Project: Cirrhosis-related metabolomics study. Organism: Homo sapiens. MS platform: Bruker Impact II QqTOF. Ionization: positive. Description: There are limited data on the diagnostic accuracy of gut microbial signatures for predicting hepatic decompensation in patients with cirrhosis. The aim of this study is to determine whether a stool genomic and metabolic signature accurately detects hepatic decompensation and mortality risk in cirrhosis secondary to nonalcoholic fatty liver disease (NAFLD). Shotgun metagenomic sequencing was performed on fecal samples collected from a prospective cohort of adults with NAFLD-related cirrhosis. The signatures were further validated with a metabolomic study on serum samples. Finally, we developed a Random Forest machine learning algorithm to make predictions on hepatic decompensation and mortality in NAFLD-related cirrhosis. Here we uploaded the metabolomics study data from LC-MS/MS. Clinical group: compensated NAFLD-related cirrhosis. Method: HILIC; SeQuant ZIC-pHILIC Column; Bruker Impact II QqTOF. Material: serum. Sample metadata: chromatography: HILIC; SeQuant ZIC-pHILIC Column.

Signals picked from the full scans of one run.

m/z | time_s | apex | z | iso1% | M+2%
737.768 | 145 | 1.6e3 | - | - | -
173.123 | 148 | 2.6e3 | - | - | -
384.266 | 148 | 2.4e3 | - | - | -
500.313 | 148 | 2.3e3 | - | - | -
802.822 | 148 | 2.2e3 | - | - | -
753.738 | 148 | 2.1e3 | - | - | -
803.062 | 148 | 1.8e3 | 2 | 148 | -
733.724 | 148 | 1.7e3 | - | - | -
724.719 | 148 | 1.7e3 | - | - | -
763.290 | 148 | 1.7e3 | - | - | -
785.305 | 148 | 1.6e3 | - | - | -
475.300 | 148 | 1.6e3 | - | - | -
716.508 | 150 | 2.6e3 | - | - | -
634.410 | 150 | 2.3e3 | - | - | -
172.138 | 150 | 2.0e3 | - | - | -
727.721 | 150 | 1.8e3 | - | - | -
724.918 | 150 | 1.8e3 | - | - | -
716.112 | 150 | 1.7e3 | - | - | -
727.921 | 150 | 1.7e3 | - | - | -
730.266 | 150 | 1.7e3 | - | - | -
719.113 | 150 | 1.7e3 | - | - | -
748.134 | 150 | 1.6e3 | - | - | -
564.369 | 153 | 2.4e3 | - | - | -
101.064 | 153 | 2.4e3 | - | - | -
718.714 | 153 | 1.9e3 | - | - | -
730.725 | 153 | 1.8e3 | - | - | -
489.318 | 153 | 1.7e3 | - | - | -
713.111 | 153 | 1.6e3 | - | - | -
744.933 | 153 | 1.5e3 | - | - | -
850.356 | 153 | 1.4e3 | - | - | -
736.330 | 157 | 1.9e3 | - | - | -
704.105 | 157 | 1.8e3 | - | - | -
704.309 | 157 | 1.6e3 | - | - | -
881.605 | 157 | 1.6e3 | - | - | -
692.896 | 157 | 1.5e3 | - | - | -
533.344 | 157 | 1.4e3 | - | - | -
122.101 | 157 | 1.4e3 | - | - | -
698.306 | 157 | 1.4e3 | - | - | -
251.152 | 160 | 2.6e3 | - | - | -
450.278 | 160 | 2.3e3 | - | - | -
103.080 | 160 | 2.0e3 | - | - | -
742.330 | 160 | 2.0e3 | - | - | -
137.101 | 160 | 2.0e3 | - | - | -
715.913 | 160 | 1.9e3 | - | - | -
751.136 | 160 | 1.9e3 | - | - | -
518.330 | 160 | 1.7e3 | - | - | -
718.917 | 160 | 1.7e3 | - | - | -
715.711 | 160 | 1.6e3 | - | - | -
213.118 | 160 | 1.5e3 | - | - | -
689.694 | 160 | 1.5e3 | - | - | -
747.935 | 160 | 1.5e3 | - | - | -
710.310 | 160 | 1.5e3 | - | - | -
716.307 | 160 | 1.3e3 | - | - | -
165.096 | 160 | 1.3e3 | - | - | -
832.338 | 160 | 1.3e3 | - | - | -
750.739 | 160 | 1.3e3 | - | - | -
701.708 | 160 | 1.3e3 | - | - | -
386.247 | 162 | 2.6e3 | - | - | -
198.155 | 162 | 2.6e3 | - | - | -
405.219 | 162 | 2.4e3 | - | - | -
143.075 | 162 | 2.4e3 | - | - | -
391.292 | 162 | 1.9e3 | - | - | -
678.088 | 162 | 1.6e3 | - | - | -
733.327 | 162 | 1.6e3 | - | - | -
698.701 | 162 | 1.2e3 | - | - | -
342.220 | 165 | 2.3e3 | - | - | -
756.538 | 165 | 1.7e3 | - | - | -
771.351 | 165 | 1.7e3 | - | - | -
722.315 | 165 | 1.6e3 | - | - | -
719.315 | 165 | 1.3e3 | - | - | -
125.065 | 169 | 2.4e3 | - | - | -
610.140 | 169 | 2.0e3 | - | - | -
97.069 | 169 | 1.7e3 | - | - | -
675.284 | 169 | 1.5e3 | - | - | -
770.303 | 169 | 1.3e3 | - | - | -
725.316 | 169 | 1.3e3 | - | - | -
683.893 | 169 | 1.2e3 | - | - | -
185.086 | 172 | 1.7e3 | - | - | -
281.166 | 172 | 1.7e3 | - | - | -
609.143 | 172 | 1.5e3 | - | - | -
736.718 | 172 | 1.3e3 | - | - | -
796.060 | 172 | 1.3e3 | - | - | -
828.341 | 172 | 1.1e3 | - | - | -
844.600 | 172 | 1.1e3 | - | - | -
253.150 | 175 | 2.4e3 | - | - | -
306.199 | 175 | 2.0e3 | - | - | -
763.144 | 175 | 1.3e3 | - | - | -
598.378 | 178 | 2.1e3 | - | - | -
230.145 | 178 | 1.4e3 | - | - | -
81.074 | 178 | 1.3e3 | - | - | -
185.123 | 178 | 1.2e3 | - | - | -
875.874 | 178 | 1.0e3 | - | - | -
864.865 | 178 | 9.7e2 | - | - | -
698.901 | 178 | 9.7e2 | - | - | -
109.070 | 181 | 1.4e3 | - | - | -
122.076 | 181 | 1.4e3 | - | - | -
701.698 | 181 | 1.2e3 | - | - | -
534.336 | 181 | 1.1e3 | - | - | -
726.177 | 181 | 1.0e3 | - | - | -
778.049 | 181 | 1.0e3 | - | - | -
